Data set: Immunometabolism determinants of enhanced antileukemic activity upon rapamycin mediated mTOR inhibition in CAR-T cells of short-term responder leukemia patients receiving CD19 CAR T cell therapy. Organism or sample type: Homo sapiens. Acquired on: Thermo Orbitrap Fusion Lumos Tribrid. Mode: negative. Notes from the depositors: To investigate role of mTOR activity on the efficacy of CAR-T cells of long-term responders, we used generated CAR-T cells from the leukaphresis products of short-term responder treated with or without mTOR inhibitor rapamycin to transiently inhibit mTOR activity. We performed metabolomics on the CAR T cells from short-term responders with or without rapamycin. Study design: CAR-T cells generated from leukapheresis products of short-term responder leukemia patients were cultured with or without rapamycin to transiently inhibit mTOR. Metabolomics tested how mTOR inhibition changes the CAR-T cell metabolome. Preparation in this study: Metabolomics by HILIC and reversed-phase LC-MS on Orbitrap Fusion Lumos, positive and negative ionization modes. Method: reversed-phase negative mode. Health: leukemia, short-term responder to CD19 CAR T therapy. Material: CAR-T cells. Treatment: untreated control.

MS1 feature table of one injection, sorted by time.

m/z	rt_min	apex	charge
473.2975	1.58	8.9e4	-
143.9097	1.58	8.9e4	-
312.9842	1.58	8.6e4	-
137.8919	1.58	8.2e4	-
123.9020	1.58	7.9e4	-
330.9462	1.58	7.9e4	-
282.9680	1.58	7.6e4	-
344.9750	1.58	7.6e4	-
468.1272	1.58	7.1e4	-
427.2920	1.58	7.0e4	-
269.0444	1.59	3.5e5	-
216.8538	1.59	1.1e5	-
126.8811	1.59	1.0e5	-
118.9269	1.59	2.3e5	-
321.0161	1.59	1.4e5	-
144.9235	1.61	3.4e5	-
658.9865	1.61	1.0e5	-
232.9447	1.61	7.4e4	-
380.9873	1.62	5.7e5	1
135.9021	1.62	3.3e5	-
166.0180	1.62	2.4e5	-
163.8975	1.62	1.8e5	-
119.9075	1.62	1.7e5	-
402.9695	1.62	1.5e5	-
173.9263	1.62	1.4e5	-
129.9364	1.62	1.1e5	-
134.8653	1.62	1.0e5	-
421.0059	1.62	3.2e5	-
442.9879	1.62	2.7e5	1
411.9175	1.62	1.1e5	1
524.0965	1.62	1.1e5	1
412.9983	1.62	9.8e4	-
180.9734	1.62	9.0e4	-
156.8955	1.62	7.8e4	-
447.8940	1.62	7.0e4	-
391.0162	1.63	3.4e5	1
422.9541	1.63	2.9e5	1
345.0110	1.63	2.7e5	1
692.0741	1.63	2.6e5	1
461.9739	1.63	2.6e5	1
472.0020	1.63	2.2e5	1
421.9463	1.63	2.2e5	-
219.8456	1.63	2.1e5	-
221.8425	1.63	1.3e5	-
265.8510	1.63	1.0e5	-
134.0472	1.63	1.0e5	-
647.0651	1.63	8.9e4	-
585.9737	1.63	8.2e4	-
184.9160	1.63	7.7e4	-
525.9708	1.63	7.7e4	-
483.8704	1.63	7.4e4	-
670.0924	1.64	5.9e5	1
715.1012	1.64	5.6e5	1
241.8921	1.64	5.3e5	-
434.9444	1.64	3.9e5	1
197.9024	1.64	3.4e5	-
485.9738	1.64	2.5e5	1
470.9209	1.64	2.4e5	1
523.9734	1.64	2.3e5	-
174.9562	1.64	2.1e5	-
482.0309	1.64	2.0e5	-
506.8974	1.64	1.5e5	-
233.9309	1.64	1.5e5	-
243.0623	1.64	1.5e5	-
508.8945	1.64	1.4e5	1
532.9213	1.64	1.2e5	1
436.0514	1.64	1.1e5	-
554.9030	1.64	1.1e5	-
565.9399	1.64	1.1e5	-
563.9915	1.64	1.1e5	-
437.9511	1.64	1.0e5	-
199.8991	1.64	1.0e5	-
368.0379	1.64	1.0e5	-
773.0591	1.64	9.7e4	-
480.9494	1.64	9.5e4	-
162.8936	1.64	9.2e4	-
436.0255	1.64	9.0e4	-
492.9028	1.64	8.6e4	-
813.0777	1.64	8.5e4	-
223.9018	1.64	8.4e4	-
204.9023	1.64	8.3e4	-
200.8054	1.64	7.8e4	-
746.0305	1.64	7.8e4	-
534.0021	1.64	7.0e4	-
267.8479	1.64	6.9e4	-
207.9311	1.65	7.0e5	1
444.9731	1.65	6.8e5	-
198.9364	1.65	5.0e5	-
190.9286	1.65	3.2e5	-
512.9601	1.65	2.0e5	1
146.9387	1.65	2.0e5	-
352.8534	1.65	2.0e5	-
261.8509	1.65	1.8e5	-
180.8998	1.65	1.8e5	-
502.9317	1.65	1.5e5	-
342.8253	1.65	1.2e5	-
192.9289	1.65	1.0e5	-
309.8797	1.65	9.9e4	-
136.9099	1.65	9.8e4	-
503.9392	1.65	9.5e4	-
453.9890	1.65	9.4e4	-
136.8946	1.65	9.1e4	-
251.8223	1.65	9.1e4	-
239.9031	1.65	9.0e4	-
229.8743	1.65	7.8e4	-
496.9445	1.65	7.8e4	-
190.8886	1.65	7.4e4	-
458.0334	1.65	7.3e4	-
158.9787	1.65	6.9e4	-
167.8368	1.67	8.8e4	-
354.1623	1.68	3.1e5	1
633.2384	1.68	2.6e5	-
655.2204	1.68	2.1e5	-
385.0918	1.68	1.2e5	-
510.9809	1.68	8.6e4	-
526.0570	1.68	7.3e4	-
256.8221	1.68	6.9e4	-
322.1517	1.69	6.3e5	1
540.0541	1.69	5.1e5	1
458.0700	1.69	5.1e5	1
662.1024	1.69	4.0e5	1
267.0656	1.69	3.7e5	1
488.9991	1.69	3.5e5	1
411.0400	1.69	3.0e5	-
413.0371	1.69	2.1e5	-
132.8679	1.69	1.4e5	-
218.9824	1.69	1.1e5	-
487.0768	1.69	1.1e5	-
573.3570	1.69	1.1e5	-
285.1686	1.69	9.8e4	-
166.1326	1.69	9.2e4	-
229.9526	1.69	9.1e4	-
129.8673	1.69	9.0e4	-
465.9717	1.69	9.0e4	-
426.0931	1.69	8.9e4	-
265.0500	1.69	8.8e4	-
709.1143	1.69	8.5e4	-
208.1430	1.69	8.2e4	-
497.1034	1.69	8.1e4	-
439.0968	1.69	7.1e4	-
435.0427	1.69	7.1e4	-
123.1157	1.69	7.1e4	-
384.1517	1.70	7.2e5	1
398.1886	1.70	7.2e5	1
429.1182	1.70	5.6e5	1
135.0313	1.70	5.5e5	-
406.1340	1.70	4.2e5	1
187.0014	1.70	4.0e5	-
386.1000	1.70	3.7e5	1
328.0587	1.70	3.5e5	1
375.0630	1.70	3.2e5	1
168.0667	1.70	1.7e5	-
351.9265	1.70	1.6e5	-
595.3394	1.70	1.5e5	-
386.8438	1.70	1.5e5	-
211.8939	1.70	1.4e5	-
420.1236	1.70	1.4e5	-
339.0864	1.70	1.2e5	-
329.9448	1.70	1.2e5	-
358.9882	1.70	1.2e5	-
234.9146	1.70	1.2e5	-
278.1245	1.70	1.1e5	-
228.0486	1.70	1.1e5	-
401.9402	1.70	9.9e4	-
226.1538	1.70	9.7e4	-
238.1537	1.70	9.4e4	-
437.0636	1.70	9.1e4	-
402.0923	1.70	8.9e4	-
626.2686	1.70	8.0e4	-
161.0457	1.70	7.8e4	-
172.9471	1.70	7.4e4	-
466.1761	1.70	7.3e4	-
464.0922	1.70	7.2e4	-
171.9470	1.71	6.5e5	-
223.9182	1.71	5.7e5	-
178.9205	1.71	4.5e5	-
239.9129	1.71	4.5e5	-
188.9495	1.71	4.1e5	-
343.9816	1.71	3.8e5	1
268.9782	1.71	3.8e5	-
228.9423	1.71	3.3e5	-
229.9724	1.71	3.2e5	-
313.0048	1.71	3.2e5	-
173.9626	1.71	3.1e5	-
187.9779	1.71	3.0e5	-
232.9755	1.71	3.0e5	-
267.9444	1.71	2.7e5	-
234.9758	1.71	2.4e5	-
334.9867	1.71	2.4e5	-
259.8717	1.71	2.4e5	-
384.0328	1.71	2.3e5	-
174.0409	1.71	2.2e5	-
263.0086	1.71	1.9e5	-
225.9153	1.71	1.9e5	-
155.9521	1.71	1.8e5	-
411.9692	1.71	1.6e5	-
227.9733	1.71	1.6e5	-
369.0218	1.71	1.5e5	-
269.0255	1.71	1.5e5	-
241.9737	1.71	1.5e5	-
